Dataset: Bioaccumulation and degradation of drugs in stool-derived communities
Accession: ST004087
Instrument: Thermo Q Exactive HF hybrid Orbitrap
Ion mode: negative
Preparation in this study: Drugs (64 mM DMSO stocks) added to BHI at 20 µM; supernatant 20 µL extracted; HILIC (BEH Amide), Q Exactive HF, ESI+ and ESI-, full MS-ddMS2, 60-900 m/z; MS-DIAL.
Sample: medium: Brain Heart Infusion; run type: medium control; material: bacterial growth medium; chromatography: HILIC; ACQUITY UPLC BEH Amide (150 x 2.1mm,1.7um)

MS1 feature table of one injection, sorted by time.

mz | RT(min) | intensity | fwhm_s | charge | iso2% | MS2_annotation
116.025 | 0.39 | 3.0e6 | 3 | 1 | - |
169.051 | 0.39 | 2.8e6 | 2 | - | - |
130.040 | 0.39 | 2.8e6 | 2 | - | - |
104.025 | 0.39 | 2.6e6 | 2 | - | - |
118.040 | 0.39 | 1.8e6 | 3 | - | - |
172.991 | 0.40 | 3.0e8 | 2 | 1 | 4 | C6H5O4S-
187.007 | 0.40 | 2.7e8 | 2 | 1 | 4 | C7H7O4S-
107.049 | 0.40 | 4.6e6 | 2 | 1 | - |
361.006 | 0.40 | 4.3e6 | 2 | - | - |
398.057 | 0.40 | 3.0e6 | 2 | - | - |
79.956 | 0.40 | 2.9e6 | 4 | - | - |
229.017 | 0.40 | 2.4e6 | 2 | - | - |
375.022 | 0.40 | 2.3e6 | 2 | - | - |
412.072 | 0.40 | 2.1e6 | 1 | - | - |
378.033 | 0.40 | 2.0e6 | 2 | - | - |
173.990 | 0.40 | 2.0e6 | 2 | - | - |
266.964 | 0.40 | 2.0e6 | 2 | - | - |
289.039 | 0.40 | 1.9e6 | 2 | - | - |
188.006 | 0.40 | 1.7e6 | 2 | - | - |
392.048 | 0.40 | 1.6e6 | 1 | - | - |
332.938 | 0.40 | 1.5e6 | 2 | - | - |
153.019 | 0.40 | 2.4e7 | 2 | 1 | - | C7H5O4-
93.034 | 0.40 | 6.8e6 | 2 | - | - |
244.976 | 0.40 | 3.5e6 | 2 | 1 | - |
346.990 | 0.40 | 2.2e6 | 2 | - | - |
252.948 | 0.40 | 2.2e6 | 2 | - | - |
136.051 | 0.41 | 4.6e7 | 1 | 1 | - | C6H6N3O-
229.861 | 0.41 | 2.3e7 | 1 | - | - |
264.830 | 0.41 | 5.2e6 | 1 | - | - |
178.880 | 0.41 | 3.5e6 | 3 | 1 | 38 |
125.024 | 0.41 | 3.1e6 | 3 | - | - |
134.035 | 0.41 | 2.7e6 | 2 | - | - |
265.148 | 0.41 | 2.5e6 | 2 | - | - |
231.857 | 0.41 | 2.5e6 | 1 | - | - |
208.851 | 0.41 | 1.8e6 | 2 | - | - |
152.035 | 0.41 | 1.6e6 | 2 | - | - |
68.013 | 0.42 | 8.6e6 | 2 | - | - |
206.854 | 0.42 | 4.6e6 | 2 | - | - |
122.035 | 0.42 | 2.8e6 | 1 | - | - |
233.873 | 0.42 | 1.7e6 | 2 | - | - |
